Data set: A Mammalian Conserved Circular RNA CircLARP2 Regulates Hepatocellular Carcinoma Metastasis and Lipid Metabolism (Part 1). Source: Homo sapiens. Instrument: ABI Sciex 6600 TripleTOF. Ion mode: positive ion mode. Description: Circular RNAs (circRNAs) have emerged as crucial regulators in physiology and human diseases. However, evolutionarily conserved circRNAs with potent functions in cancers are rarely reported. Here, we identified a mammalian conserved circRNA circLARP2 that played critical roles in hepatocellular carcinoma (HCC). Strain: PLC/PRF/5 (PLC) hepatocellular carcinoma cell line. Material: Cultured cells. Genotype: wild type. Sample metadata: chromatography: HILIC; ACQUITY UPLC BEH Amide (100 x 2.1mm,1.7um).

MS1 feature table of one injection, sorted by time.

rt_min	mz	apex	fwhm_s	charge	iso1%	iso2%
4.37	387.992	6.0e3	3	-	-	-
4.37	379.921	5.6e3	3	-	-	-
4.37	459.063	5.3e3	5	-	-	-
4.37	841.044	5.2e3	2	-	-	-
4.37	423.066	4.3e3	3	-	-	-
4.37	511.021	3.7e3	3	-	-	-
4.37	443.900	3.4e3	3	-	-	-
4.38	433.027	1.9e4	4	1	12	31
4.38	715.160	1.7e4	2	1	31	50
4.38	580.095	1.2e4	3	1	28	36
4.38	884.217	1.2e4	2	-	-	-
4.38	813.138	1.0e4	2	-	-	-
4.38	982.185	9.3e3	2	-	-	-
4.38	1055.257	7.8e3	4	1	46	-
4.38	886.217	7.2e3	3	-	-	-
4.38	411.045	6.8e3	5	1	19	28
4.38	550.110	5.7e3	2	-	-	-
4.38	325.089	4.7e3	4	-	-	-
4.38	514.972	3.0e3	4	-	-	-
4.38	789.096	2.4e3	3	-	-	-
4.39	530.137	1.4e4	4	1	25	28
4.39	450.994	9.4e3	4	1	14	59
4.39	361.087	9.3e3	5	-	-	-
4.39	494.139	8.7e3	3	1	26	-
4.39	219.025	5.5e3	7	-	-	-
4.39	442.168	3.7e3	5	-	-	-
4.39	602.079	2.6e3	4	-	-	-
4.40	192.038	7.8e3	9	1	8	-
4.40	272.277	5.7e3	5	-	-	-
4.40	159.042	5.3e3	5	-	-	-
4.40	339.098	4.2e3	9	-	-	-
4.40	190.138	3.0e3	5	-	-	-
4.40	417.052	3.0e3	5	-	-	-
4.40	677.198	2.5e3	3	-	-	-
4.41	112.051	2.2e4	7	1	7	10
4.41	155.563	7.8e3	6	-	-	-
4.41	299.135	6.6e3	6	1	27	-
4.41	221.183	6.2e3	6	-	-	-
4.41	182.056	5.3e3	7	-	-	-
4.41	117.725	4.2e3	5	-	-	-
4.41	85.835	3.1e3	6	-	-	-
4.41	389.245	2.6e3	7	-	-	-
4.41	131.696	2.4e3	7	-	-	-
4.41	429.104	2.3e3	7	-	-	-
4.41	506.328	2.3e3	3	-	-	-
4.43	393.018	5.0e3	4	-	-	-
4.43	432.236	3.3e3	5	-	-	-
4.45	140.067	2.2e4	6	1	7	-
4.45	240.109	1.7e4	4	-	-	-
4.45	301.140	1.1e4	8	-	-	-
4.45	281.011	4.4e3	5	-	-	-
4.45	465.078	4.2e3	4	-	-	-
4.45	233.170	2.7e3	13	-	-	-
4.45	316.018	2.5e3	5	-	-	-
4.45	238.092	2.4e3	7	-	-	-
4.46	223.971	1.2e4	4	-	-	-
4.46	178.086	3.5e3	7	-	-	-
4.46	276.049	2.6e3	7	-	-	-
4.47	261.057	1.4e4	7	-	-	-
4.47	230.070	5.2e3	12	-	-	-
4.47	216.040	4.1e3	4	-	-	-
4.48	335.216	2.2e4	5	1	22	-
4.48	481.035	4.9e3	6	-	-	-
4.48	416.257	2.9e3	4	-	-	-
4.48	302.142	2.5e3	7	-	-	-
4.48	374.173	2.4e3	5	-	-	-
4.49	168.067	1.9e4	6	1	8	-
4.49	357.197	4.4e3	4	-	-	-
4.49	96.045	4.2e3	4	-	-	-
4.49	262.090	3.8e3	11	-	-	-
4.49	176.064	3.0e3	6	-	-	-
4.49	264.080	2.6e3	3	-	-	-
4.50	202.106	2.2e4	6	1	9	-
4.50	217.468	2.0e4	4	-	-	-
4.50	222.096	1.8e4	8	1	9	-
4.50	181.044	1.3e4	3	-	-	-
4.50	144.100	1.1e4	4	-	-	-
4.50	184.095	1.0e4	6	-	-	-
4.50	553.092	5.8e3	4	1	28	35
4.50	513.161	3.6e3	4	-	-	-
4.50	241.121	2.8e3	3	-	-	-
4.50	714.313	2.5e3	3	-	-	-
4.51	168.063	1.7e4	8	-	-	-
4.51	184.098	7.8e3	8	-	-	-
4.51	221.150	5.6e3	3	-	-	-
4.51	537.119	3.0e3	5	-	-	-
4.51	730.285	2.9e3	3	-	-	-
4.51	353.984	2.6e3	4	-	-	-
4.51	458.252	2.3e3	4	-	-	-
4.52	259.077	1.9e4	10	-	-	-
4.52	85.028	1.5e4	5	-	-	-
4.52	232.167	1.5e4	19	-	-	-
4.52	280.057	9.6e3	8	1	21	-
4.52	286.107	7.8e3	8	1	21	-
4.52	126.055	6.3e3	8	-	-	-
4.52	690.351	5.9e3	3	-	-	-
4.52	298.028	5.1e3	8	1	22	-
4.53	144.064	1.6e4	8	-	-	-
4.53	276.965	4.2e3	6	-	-	-
4.53	501.144	3.6e3	4	-	-	-
4.53	127.014	2.6e3	4	-	-	-
4.53	218.465	2.4e3	6	-	-	-
4.53	369.958	2.4e3	8	-	-	-
4.54	354.199	4.8e3	4	-	-	-
4.54	140.003	3.9e3	5	-	-	-
4.54	435.033	3.1e3	6	-	-	-
4.55	279.065	5.8e3	5	-	-	-
4.55	221.089	3.5e3	10	-	-	-
4.55	398.080	2.7e3	13	-	-	-
4.56	262.051	1.7e4	12	1	13	-
4.56	222.011	4.4e3	6	-	-	-
4.56	465.166	2.9e3	9	-	-	-
4.56	149.022	2.7e3	9	-	-	-
4.57	568.287	1.3e4	5	1	35	16
4.57	375.008	3.2e3	7	-	-	-
4.57	85.909	2.6e3	18	-	-	-
4.57	435.031	2.6e3	7	-	-	-
4.59	225.968	1.4e4	8	1	10	-
4.59	102.090	1.1e4	12	1	9	-
4.59	102.054	9.9e3	9	-	-	-
4.59	188.174	4.2e3	13	-	-	-
4.59	344.062	3.5e3	4	-	-	-
4.59	321.079	2.9e3	6	-	-	-
4.59	237.178	2.8e3	7	-	-	-
4.60	102.056	8.6e3	7	-	-	-
4.60	87.026	5.8e3	9	-	-	-
4.60	229.155	5.4e3	6	1	15	-
4.60	359.038	3.6e3	5	1	24	-
4.60	61.010	3.0e3	7	-	-	-
4.61	337.053	1.1e4	7	1	19	12
4.62	254.157	1.2e4	6	-	-	-
4.62	246.132	9.1e3	5	1	15	-
4.62	209.995	7.7e3	7	1	9	-
4.62	194.022	5.3e3	8	-	-	-
4.62	188.005	4.0e3	8	1	11	-
4.62	248.025	4.0e3	9	-	-	-
4.62	148.041	3.5e3	9	-	-	-
4.64	94.064	6.5e3	9	1	9	-
4.64	98.974	5.5e3	19	-	-	-
4.64	166.106	5.2e3	7	1	11	-
4.64	338.337	2.4e3	17	1	31	-
4.65	349.073	5.6e3	6	-	-	-
4.65	371.056	2.4e3	5	-	-	-
4.67	371.052	2.3e3	7	-	-	-
4.68	144.101	9.5e3	7	-	-	-
4.68	161.127	8.0e3	6	-	-	-
4.68	212.113	2.6e3	4	-	-	-
4.69	312.094	2.6e3	7	1	27	15
4.70	206.039	1.5e4	5	1	7	-
4.70	361.091	1.2e4	4	-	-	-
4.70	166.048	7.4e3	6	1	9	-
4.70	175.118	6.8e3	10	-	-	-
4.70	383.069	6.7e3	5	1	20	8
4.70	389.087	3.8e3	5	1	24	-
4.70	345.111	2.6e3	4	-	-	-
4.71	282.119	2.0e4	4	1	20	-
4.71	184.057	1.6e4	4	1	8	-
4.71	200.029	8.0e3	6	-	-	-
4.71	405.061	7.5e3	4	1	16	13
4.71	399.044	4.5e3	6	1	16	-
4.71	117.072	4.4e3	6	-	-	-
4.71	307.031	3.3e3	7	-	-	-
4.71	588.113	2.9e3	4	-	-	-
4.71	566.121	2.7e3	4	-	-	-
4.71	604.083	2.6e3	5	-	-	-
4.71	582.096	2.4e3	4	-	-	-
4.72	140.000	2.8e3	17	-	-	-
4.72	198.087	2.4e3	4	-	-	-
4.74	421.035	1.3e4	5	-	-	-
4.74	620.060	9.1e3	4	-	-	-
4.74	156.041	6.6e3	9	-	-	-
4.74	494.970	3.2e3	6	-	-	-
4.74	423.036	2.6e3	3	-	-	-
4.75	424.992	1.5e4	3	-	-	-
4.75	519.013	8.7e3	3	-	-	-
4.75	243.917	5.5e3	3	-	-	-
4.75	160.900	3.0e3	3	-	-	-
4.75	510.944	3.0e3	3	-	-	-
4.75	256.092	2.3e3	4	-	-	-
4.76	208.012	1.4e4	3	-	-	-
4.76	522.969	1.2e4	3	-	-	-
4.76	417.964	1.0e4	3	-	-	-
4.76	730.938	8.7e3	2	-	-	-
4.76	613.919	5.1e3	3	-	-	-
4.76	816.901	4.1e3	3	-	-	-
4.76	505.014	3.9e3	4	-	-	-
4.76	241.997	3.7e3	4	-	-	-
4.76	319.991	3.6e3	4	-	-	-
4.76	94.930	3.1e3	5	-	-	-
4.76	419.961	2.8e3	2	-	-	-
4.76	818.898	2.5e3	4	-	-	-
4.76	620.946	2.4e3	3	-	-	-
4.77	323.945	1.7e4	5	-	-	-
4.77	531.916	1.4e4	4	-	-	-
4.77	192.906	8.6e3	5	-	-	-
4.77	533.914	6.1e3	4	-	-	-
4.77	305.989	5.3e3	4	-	-	-
4.77	825.843	5.2e3	3	-	-	-
4.77	292.878	4.2e3	9	-	-	-
4.77	711.896	3.6e3	3	-	-	-
4.77	633.890	3.6e3	3	-	-	-
4.77	220.941	3.3e3	5	-	-	-
4.77	767.804	2.7e3	3	-	-	-
4.77	488.832	2.7e3	10	-	-	-
4.77	632.895	2.5e3	4	-	-	-
4.77	601.912	2.4e3	4	-	-	-
4.77	713.890	2.4e3	4	-	-	-
4.77	194.903	2.3e3	7	-	-	-
4.78	421.921	2.0e4	4	1	11	26
4.78	290.884	1.4e4	5	-	-	-
4.78	414.894	1.3e4	5	1	14	-
4.78	372.827	1.2e4	7	-	-	-
4.78	715.849	1.2e4	3	1	28	57
4.78	470.804	1.2e4	3	-	-	-
4.78	617.873	1.1e4	5	-	-	-
4.78	178.872	1.0e4	7	-	-	-
4.78	392.904	9.5e3	4	-	-	-
4.78	374.827	5.8e3	5	-	-	-
4.78	602.774	5.6e3	5	-	-	-
4.78	584.810	5.6e3	5	-	-	-
4.78	472.802	5.4e3	5	-	-	-
4.78	519.899	5.3e3	4	-	-	-
4.78	731.865	5.0e3	3	-	-	-
4.78	325.944	4.4e3	5	-	-	-
4.78	308.849	4.4e3	4	-	-	-
4.78	697.897	3.6e3	3	-	-	-
4.78	310.843	3.1e3	4	-	-	-
4.78	710.824	3.0e3	5	-	-	-
4.78	699.886	3.0e3	4	-	-	-
4.78	599.915	3.0e3	4	-	-	-
4.78	923.821	3.0e3	4	-	-	-
4.78	650.782	2.5e3	3	-	-	-
4.78	318.879	2.5e3	8	-	-	-
4.78	394.904	2.4e3	5	-	-	-
4.78	514.834	2.3e3	6	-	-	-
4.78	278.953	2.3e3	4	-	-	-
4.79	666.756	1.7e4	5	1	18	57
4.79	764.733	1.5e4	5	1	20	67
4.79	862.707	1.1e4	4	1	24	67
4.79	568.779	9.9e3	6	1	20	62
4.79	960.685	9.5e3	5	1	23	-
4.79	486.834	6.2e3	4	-	-	-
4.79	1058.662	5.8e3	5	1	39	-
4.79	604.774	5.3e3	5	1	17	-
4.79	1156.641	4.9e3	6	-	-	-
4.79	619.872	4.7e3	5	1	29	33
4.79	1158.643	3.8e3	5	1	34	-
4.79	588.859	3.6e3	5	-	-	-
4.79	964.682	3.4e3	5	-	-	-
4.79	586.810	3.4e3	5	-	-	-
4.79	768.736	3.3e3	5	-	-	-
4.79	611.852	3.3e3	5	-	-	-
4.79	521.896	3.1e3	3	-	-	-
4.79	866.709	3.0e3	4	-	-	-
4.79	670.750	3.0e3	4	-	-	-
4.79	827.844	3.0e3	3	-	-	-
4.79	925.821	2.9e3	4	-	-	-
4.79	506.795	2.8e3	4	-	-	-
4.79	808.799	2.7e3	4	-	-	-
4.79	719.845	2.3e3	5	-	-	-
4.81	1018.729	1.6e4	7	1	32	99
4.81	1060.662	6.6e3	5	-	-	-
4.81	140.936	5.4e3	11	-	-	-
4.81	624.875	3.4e3	9	-	-	-
4.81	1062.657	3.1e3	5	-	-	-
4.82	434.865	1.1e4	9	-	-	-
4.82	826.773	9.7e3	7	1	22	21
4.82	234.192	8.3e3	9	-	-	-
4.82	924.748	8.2e3	7	1	24	22
4.82	1116.700	7.9e3	3	1	39	90
4.82	1022.726	5.3e3	8	-	-	-
4.82	1120.708	3.4e3	5	1	91	-
4.82	236.187	2.8e3	7	-	-	-
4.83	221.041	9.2e3	10	-	-	-
4.83	136.521	4.3e3	11	-	-	-
4.83	527.207	3.5e3	9	-	-	-
4.84	1075.789	4.9e3	7	-	-	-
4.84	1021.730	4.8e3	6	-	-	-
4.84	331.862	4.7e3	9	-	-	-
4.84	821.788	2.5e3	7	-	-	-
4.85	881.831	1.0e4	7	-	-	-
4.85	977.808	8.0e3	7	1	30	92
4.85	1081.757	4.0e3	6	1	48	-
4.86	1077.779	5.0e3	7	1	48	95
4.86	845.849	4.5e3	6	-	-	-
4.86	139.942	3.9e3	11	-	-	-
4.87	747.873	2.2e4	6	1	44	65
4.87	650.907	1.5e4	6	-	-	-
4.87	804.933	1.3e4	5	1	36	58
4.87	649.897	1.3e4	5	-	-	-
4.87	706.954	1.1e4	6	1	53	63
4.87	838.911	7.1e3	6	1	32	63
4.87	842.894	5.7e3	5	-	-	-
4.87	983.776	4.5e3	7	1	34	-
4.87	450.985	4.3e3	6	-	-	-
4.87	702.014	4.1e3	5	-	-	-
4.87	847.852	4.0e3	6	1	61	-
4.87	846.857	3.9e3	7	-	-	-
4.87	784.852	3.9e3	6	-	-	-
4.87	942.853	3.3e3	5	-	-	-
4.87	938.889	3.1e3	6	1	66	-
4.87	868.928	2.9e3	5	1	67	79
4.87	703.989	2.8e3	5	-	-	-
4.87	1034.869	2.5e3	5	-	-	-
4.87	1036.863	2.5e3	5	-	-	-
4.87	494.895	2.4e3	5	-	-	-
4.87	1040.840	2.3e3	4	-	-	-
4.88	413.025	2.1e4	6	1	20	28
4.88	744.914	1.7e4	5	-	-	-
4.88	785.838	1.7e4	6	1	28	51
4.88	544.984	1.6e4	5	1	22	42
4.88	551.920	1.6e4	7	1	36	49
4.88	879.833	1.5e4	7	1	26	-
4.88	804.928	1.4e4	7	1	35	56
4.88	477.017	1.1e4	5	1	23	24
4.88	883.815	1.0e4	7	-	-	-
4.88	688.858	1.0e4	5	-	-	-
4.88	652.904	9.2e3	6	-	-	-
4.88	357.969	8.4e3	7	-	-	-
4.88	651.897	8.3e3	5	-	-	-
4.88	593.872	8.2e3	7	-	-	-
4.88	746.910	8.1e3	6	-	-	-
4.88	700.017	5.7e3	5	-	-	-
4.88	610.978	4.4e3	5	-	-	-
4.88	764.011	4.3e3	5	-	-	-
4.88	936.890	4.2e3	5	-	-	-
4.88	392.906	4.1e3	5	-	-	-
4.88	940.869	3.8e3	6	1	47	65
4.88	514.977	3.7e3	4	-	-	-
4.88	550.954	3.7e3	10	-	-	-
4.88	882.833	3.6e3	5	-	-	-
4.88	299.943	3.6e3	3	-	-	-
4.88	861.985	3.6e3	4	-	-	-
4.88	789.824	3.3e3	7	-	-	-
4.88	358.966	3.2e3	7	-	-	-
4.88	902.902	3.2e3	5	-	-	-
4.88	193.400	3.1e3	7	-	-	-
4.88	770.953	2.9e3	4	1	68	51
4.88	347.938	2.9e3	6	-	-	-
4.88	490.993	2.9e3	7	-	-	-
4.88	1177.747	2.8e3	6	-	-	-
4.88	710.929	2.8e3	5	-	-	-
4.88	388.744	2.8e3	5	-	-	-
4.88	712.927	2.7e3	5	-	-	-
4.88	291.076	2.6e3	5	-	-	-
4.88	903.921	2.6e3	5	-	-	-
4.88	1175.758	2.6e3	7	-	-	-
4.88	666.039	2.5e3	5	-	-	-
4.88	904.908	2.4e3	5	-	-	-
4.88	1001.891	2.3e3	3	-	-	-
4.89	797.997	8.9e3	5	1	32	60
4.89	608.981	8.7e3	6	-	-	-
4.89	574.996	8.1e3	7	1	34	45
4.89	885.807	6.5e3	7	1	33	39
4.89	844.884	4.0e3	6	-	-	-
4.89	568.053	3.6e3	5	-	-	-
4.89	944.839	2.8e3	6	-	-	-
4.89	868.920	2.6e3	5	1	73	86
4.89	810.903	2.4e3	5	-	-	-
4.91	123.043	1.4e4	8	-	-	-
4.91	691.814	9.7e3	7	-	-	-
4.91	357.963	7.5e3	6	-	-	-
4.91	456.946	5.2e3	7	-	-	-
4.91	197.993	3.7e3	5	-	-	-
4.91	399.882	2.4e3	7	-	-	-
4.91	506.064	2.4e3	5	-	-	-
4.91	429.886	2.3e3	8	-	-	-
4.92	118.086	1.4e4	8	-	-	-
4.92	119.049	8.9e3	8	-	-	-
4.92	147.042	8.2e3	9	-	-	-
4.92	279.110	4.9e3	5	-	-	-
4.92	693.811	4.6e3	6	-	-	-
4.92	595.835	3.0e3	5	-	-	-
4.92	95.048	2.9e3	6	-	-	-
4.93	633.980	9.3e3	3	-	-	-
4.93	397.884	9.2e3	6	-	-	-
4.93	495.861	6.0e3	5	-	-	-
4.93	593.837	5.8e3	6	-	-	-
4.93	495.086	5.8e3	3	-	-	-
4.93	192.904	5.2e3	5	-	-	-
4.93	91.054	4.4e3	8	-	-	-
4.93	691.038	3.6e3	3	-	-	-
4.93	420.960	3.3e3	5	-	-	-
4.93	731.959	2.9e3	3	-	-	-
4.93	497.861	2.8e3	7	-	-	-
4.94	573.901	1.9e4	3	-	-	-
4.94	397.114	1.3e4	3	-	-	-
4.94	571.927	1.2e4	3	-	-	-
4.94	669.902	9.3e3	3	-	-	-
4.94	708.822	8.7e3	3	-	-	-
4.94	431.032	8.6e3	3	-	-	-
4.94	710.823	6.9e3	3	-	-	-
4.94	724.961	6.8e3	2	-	-	-
4.94	301.908	6.6e3	5	-	-	-
4.94	495.029	6.1e3	3	-	-	-
4.94	806.800	5.6e3	3	-	-	-
4.94	473.949	5.3e3	3	-	-	-
4.94	293.029	5.2e3	3	-	-	-
4.94	863.861	4.2e3	3	-	-	-
4.94	731.901	4.1e3	3	-	-	-
